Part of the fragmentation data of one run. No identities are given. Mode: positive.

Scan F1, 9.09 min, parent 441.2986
major, over 25%: 441.3002. minor, up to 25%: 107.9658, 123.0814, 133.1029, 163.9005, 189.0058, 193.1193, 225.2224, 229.1927, 262.0533, 279.1974, 293.1936, 329.0320, 352.3919, 353.1984, 362.8086, 389.7202, 408.1586, 417.4604, 421.7688, 425.3774, 432.2645.

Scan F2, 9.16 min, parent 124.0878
major, over 25%: 124.0873. minor, up to 25%: 83.0593, 107.0569.

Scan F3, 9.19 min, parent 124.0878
major, over 25%: 124.0872. minor, up to 25%: 85.9613, 107.0589, 116.9082.

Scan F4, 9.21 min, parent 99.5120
major, over 25%: 74.9357.

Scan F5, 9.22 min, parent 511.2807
major, over 25%: 142.9392, 175.1136, 475.4413. minor, up to 25%: 101.0567, 107.0834, 141.0220, 144.9382, 160.9487, 183.2075, 190.9098, 195.1216, 211.1354, 212.1360, 246.8055, 283.1739, 309.3261, 381.3199, 419.1797, 489.8048, 492.8453, 508.4792, 509.3500.

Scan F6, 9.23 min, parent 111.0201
major, over 25%: 89.0049.

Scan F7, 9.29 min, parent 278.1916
major, over 25%: 136.9792, 155.1137, 205.1042, 218.1042, 233.1337, 238.8814, 243.8817, 260.0552, 260.8637. minor, up to 25%: 83.0066.

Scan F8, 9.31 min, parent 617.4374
major, over 25%: 617.4362. minor, up to 25%: 120.1088, 131.1058, 149.1289, 195.0991, 231.0986, 241.1636, 300.2267, 331.2676, 333.1706, 336.7573, 343.2675, 363.2091, 371.2861, 396.3668, 399.4021, 446.8596, 492.3778, 510.6837, 542.9669, 557.3890, 615.4529.

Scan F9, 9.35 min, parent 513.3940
major, over 25%: 76.9191, 122.1040, 142.9373, 181.9478, 189.1669, 190.9023, 191.1798, 201.1208, 203.1811, 204.1885, 216.1913, 219.2095, 231.2060, 263.1971, 264.2149, 345.3184, 375.7775, 393.3525, 454.3813, 482.2188, 511.5915, 513.3878.

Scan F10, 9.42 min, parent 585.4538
major, over 25%: 411.3637, 412.3654. minor, up to 25%: 115.1160, 123.0791, 175.1295, 213.1100, 213.1593, 217.1278, 224.1109, 243.1808, 253.1958, 257.2282, 283.2679, 299.2666, 317.8986, 359.2277, 397.3421, 411.4544, 413.3673, 582.4576, 583.0601, 583.4910.

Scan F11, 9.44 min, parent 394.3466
major, over 25%: 394.3484. minor, up to 25%: 90.9756, 92.9813, 134.0955, 145.0999, 150.0286, 151.1703, 158.9640, 159.1156, 213.1622, 225.1626, 226.9469, 226.9656, 237.0477, 298.2598, 322.2551, 323.2708, 336.2688, 342.8074, 385.2160, 389.4453, 392.3893.

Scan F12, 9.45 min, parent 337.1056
major, over 25%: 205.2011, 280.2114, 288.0389, 315.0023, 321.3104, 337.1029. minor, up to 25%: 107.9679, 121.1022, 140.0700, 158.8348, 206.1191, 222.9161, 291.1614.

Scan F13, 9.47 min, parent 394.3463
major, over 25%: 394.3490. minor, up to 25%: 90.9797, 99.1157, 125.0364, 129.0177, 133.1028, 145.0998, 157.1082, 158.9705, 163.1504, 201.0248, 226.9533, 229.8972, 259.1742, 293.2136, 301.0400, 322.2515, 323.2594, 324.2817, 351.7238, 377.3320, 392.3732.

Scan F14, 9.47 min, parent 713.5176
major, over 25%: 713.5162. minor, up to 25%: 85.1007, 87.0483, 97.1013, 113.0731, 225.1535, 227.1989, 228.2097, 281.1403, 311.2051, 337.2316, 353.7736, 385.2313, 400.9489, 437.3253, 475.3026, 497.7518, 615.5067, 703.4866, 710.5432, 711.5895, 711.6039.

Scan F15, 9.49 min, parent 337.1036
major, over 25%: 337.1050. minor, up to 25%: 132.9835, 133.0844, 200.9909, 334.6662, 335.1465.

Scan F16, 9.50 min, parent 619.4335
major, over 25%: 90.9888, 95.0824, 206.1559, 208.9167, 240.2442, 246.1406, 253.1986, 255.2256, 263.1575, 284.9831, 307.1759, 363.2022, 393.3502, 412.3690, 423.2473, 484.7274, 610.8299, 611.9556, 617.3721, 617.4411, 617.4566, 619.4338.

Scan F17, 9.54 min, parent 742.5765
major, over 25%: 118.1019, 133.0893, 215.1402, 262.2525, 280.2754, 299.3075, 300.2933, 345.1962, 505.3781, 562.5175, 564.5292, 606.6903, 724.5690, 739.5966, 740.6174, 741.0635. minor, up to 25%: 217.1656, 331.1479, 412.3536, 467.8170, 526.3591, 663.4569.

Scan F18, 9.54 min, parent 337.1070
major, over 25%: 319.2820, 337.1042. minor, up to 25%: 129.1148, 132.9881, 200.9459, 218.8651, 250.0798, 285.2350, 288.3051, 335.1793.

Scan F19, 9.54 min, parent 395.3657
major, over 25%: 93.0905, 105.0707, 111.1178, 117.0714, 133.1027, 143.0857, 159.1182, 195.1188, 215.1839, 236.1392, 244.9849, 366.8291, 393.2044, 395.3642. minor, up to 25%: 81.0745, 85.1043, 174.1337, 215.0381, 219.2094, 227.9541, 231.2042, 379.3271.

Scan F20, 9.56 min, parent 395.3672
major, over 25%: 107.0856, 109.1008, 121.0957, 123.1277, 145.1017, 148.1208, 159.1195, 160.1253, 173.1385, 185.1394, 185.9816, 199.1453, 201.1619, 213.1710, 226.9523, 270.2845, 323.2697, 329.3205, 339.2721, 349.8551, 388.0697, 395.3630.

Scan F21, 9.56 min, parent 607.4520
major, over 25%: 103.0168, 125.1121, 141.0883, 181.0802, 183.0947, 193.2077, 283.2613, 285.8636, 302.2696, 326.8755, 341.7887, 395.3720, 396.3765, 428.9931, 445.3400, 503.1423, 550.6887, 561.4141, 600.4252, 605.4449, 605.5166, 607.4569.

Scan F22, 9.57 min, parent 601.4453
major, over 25%: 226.9501, 317.1742, 362.9260, 398.3622, 411.3636, 565.4628, 601.4457. minor, up to 25%: 97.0662, 171.1070, 177.1241, 184.8825, 193.1209, 262.2592, 282.2784, 283.2613, 295.3044, 318.1781, 395.3607, 413.3761, 429.2319, 578.1025, 599.4683.

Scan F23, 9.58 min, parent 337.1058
major, over 25%: 184.8881, 337.1044. minor, up to 25%: 190.9019, 198.1270, 218.8715, 233.9028, 268.0928, 278.1390, 312.9243, 335.1909.

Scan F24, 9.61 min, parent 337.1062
major, over 25%: 170.9925, 321.3142, 337.1085. minor, up to 25%: 167.9207, 200.8589, 250.9236, 269.1321, 278.1389, 335.1836.

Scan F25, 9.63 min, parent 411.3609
major, over 25%: 411.3628. minor, up to 25%: 95.0864, 107.0485, 108.0938, 135.1172, 147.1207, 163.1098, 179.1776, 190.9044, 213.1708, 235.0195, 249.9228, 271.2132, 275.2682, 294.7748, 304.0657, 335.0084, 337.2061, 343.7832, 378.2440, 396.4199, 409.0060.

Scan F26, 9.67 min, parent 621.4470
major, over 25%: 233.1702, 619.4507, 621.4456. minor, up to 25%: 83.0845, 104.9954, 113.1344, 140.0816, 185.1121, 186.1251, 209.0835, 263.1643, 290.0394, 296.9906, 297.2716, 303.8196, 337.7318, 352.9103, 363.2075, 431.3881, 504.7661, 581.4380, 619.5130.

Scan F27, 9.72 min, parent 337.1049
major, over 25%: 337.1072. minor, up to 25%: 134.0197, 190.9074, 213.1217, 235.8893, 302.7884, 303.3075, 303.3318, 313.9802.

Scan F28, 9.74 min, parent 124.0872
major, over 25%: 124.0871. minor, up to 25%: 100.8810.

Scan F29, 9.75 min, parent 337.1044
major, over 25%: 190.9038, 337.1074. minor, up to 25%: 82.9414, 90.9813, 132.9905, 165.0962, 168.0365, 239.0781, 243.9780, 291.1511, 316.8714, 318.2069, 335.1819.

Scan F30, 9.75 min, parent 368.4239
major, over 25%: 179.9049, 368.4229. minor, up to 25%: 104.0098, 109.0259, 124.9386, 158.9576, 181.8674, 184.8885, 252.8763, 296.8092, 325.1057, 349.2379, 350.3198, 366.1900.

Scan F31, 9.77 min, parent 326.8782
major, over 25%: 90.9770, 126.9689, 157.1207, 158.9753, 160.9664, 170.0758, 174.8638, 197.0815, 208.9197, 227.0217, 233.8173, 233.8994, 238.2273, 242.8521, 245.8758, 251.9117, 259.1615, 259.9141, 271.1477, 281.8942, 287.2295, 302.9160.

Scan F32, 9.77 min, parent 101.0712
major, over 25%: 100.0859, 100.1097, 100.5109, 101.0735.

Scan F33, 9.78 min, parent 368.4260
major, over 25%: 368.4246. minor, up to 25%: 96.9193, 107.0834, 171.9736, 175.1373, 184.8888, 185.8893, 198.9950, 202.9008, 233.0246, 252.8794, 284.7719, 298.8676, 320.9112, 321.0394, 337.7794, 354.3796, 366.1366, 366.2774, 366.3687.

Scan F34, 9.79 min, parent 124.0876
major, over 25%: 124.0874. minor, up to 25%: 120.8440.

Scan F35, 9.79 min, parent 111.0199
major, over 25%: 98.0084, 106.0163.

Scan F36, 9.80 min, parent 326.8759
major, over 25%: 90.9769, 158.9655, 242.8457, 261.8940, 263.8821, 282.9029, 283.0500, 301.0813. minor, up to 25%: 91.9794, 147.1158, 159.0000, 221.1444, 233.9022, 244.1051, 258.8190, 262.8902, 264.8859, 280.9169, 309.2386, 325.2022, 325.2381, 325.2632.

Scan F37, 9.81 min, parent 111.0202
major, over 25%: 92.9506, 97.0096, 100.0113, 106.0122, 109.0923, 111.0235.

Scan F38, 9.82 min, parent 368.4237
major, over 25%: 184.8928, 256.8782, 279.0044, 299.1597, 368.4220. minor, up to 25%: 90.9736, 185.8865, 244.8854, 252.8667, 272.8886, 320.8540, 329.2226, 341.9058, 365.4027, 366.1403, 366.2392, 366.3685.

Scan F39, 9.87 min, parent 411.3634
major, over 25%: 80.9440, 90.9756, 95.0825, 107.9782, 120.9863, 172.1719, 190.9012, 216.9286, 234.9800, 241.9052, 342.7779, 368.4265, 396.3568, 411.3663. minor, up to 25%: 185.8866, 260.8574, 398.0089, 409.7785.

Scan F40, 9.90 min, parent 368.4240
major, over 25%: 368.4252. minor, up to 25%: 90.9774, 140.8992, 155.0442, 184.8820, 198.8575, 235.0498, 252.8697, 252.9013, 256.8685, 298.8639, 320.8717, 329.8720, 339.1689, 366.1363, 366.3988.

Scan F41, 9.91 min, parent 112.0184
major, over 25%: 88.0061, 89.0010, 93.0026, 97.0084, 98.9613, 106.0142, 109.0177, 110.0182. minor, up to 25%: 109.8952.

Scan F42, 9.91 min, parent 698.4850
major, over 25%: 698.4835. minor, up to 25%: 115.1115, 117.1036, 158.9599, 173.1553, 214.1562, 226.9511, 243.1727, 249.1563, 272.2007, 280.2641, 301.2147, 429.2723, 445.3181, 475.8441, 487.3394, 563.4025, 564.3939, 633.5945, 687.9236, 696.0037, 696.5046.

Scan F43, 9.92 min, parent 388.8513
major, over 25%: 184.8883, 185.8918, 187.2141, 250.2149, 267.0060, 289.1562, 320.8645, 340.8625, 342.8399, 377.4514, 387.2335, 387.2724. minor, up to 25%: 185.2202.

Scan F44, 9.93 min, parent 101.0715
major, over 25%: 101.0699, 101.1076. minor, up to 25%: 100.0879, 100.5040, 100.7692.

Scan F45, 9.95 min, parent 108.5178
major, over 25%: 98.0144. minor, up to 25%: 80.9368, 86.8982, 87.0047, 89.0074, 89.9489, 89.9658, 95.0107, 97.0095, 97.9790, 99.0069, 99.0702, 106.0184, 107.0166.

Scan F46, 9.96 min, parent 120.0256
major, over 25%: 84.9596, 102.9707. minor, up to 25%: 75.9215, 83.0174, 92.9467, 100.0103, 103.0388, 107.0258, 111.0214, 112.0418, 114.9783, 116.9704, 116.9919, 117.9627, 120.0238.

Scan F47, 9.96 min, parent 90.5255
major, over 25%: 79.0189, 88.0227. minor, up to 25%: 74.9581, 78.9973, 79.8850, 80.9958, 88.0040, 88.0621, 89.0229.

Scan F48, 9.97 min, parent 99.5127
major, over 25%: 88.0057, 88.0231, 97.0099, 97.0287, 98.0077. minor, up to 25%: 76.1104, 79.0170, 80.9949, 87.0047, 89.0004, 91.0058, 91.0267, 95.0145, 96.0105.

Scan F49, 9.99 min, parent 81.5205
major, over 25%: 79.0168. minor, up to 25%: 79.4307.

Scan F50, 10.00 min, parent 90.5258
major, over 25%: 79.0170, 87.0062, 88.0235. minor, up to 25%: 78.9972, 79.1015, 85.1080, 86.0533, 88.0061, 88.0546.

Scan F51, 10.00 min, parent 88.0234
major, over 25%: 86.0053, 88.0227.

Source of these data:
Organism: Homo sapiens
Instrument: maXis
Study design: Skin swabs from a single volunteer were collected at psoriasis lesions and at nearby healthy skin to compare skin metabolites. The design is a pilot observational comparison of lesional versus healthy skin, with blanks and empty swabs.
Clinical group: healthy
Method: C18 reverse phase, ESI positive, maXis
Extract: ethanol-water (1:1)
Material: skin swab
Dataset: Metabolites of psoriasis vs healthy skin Pilot study
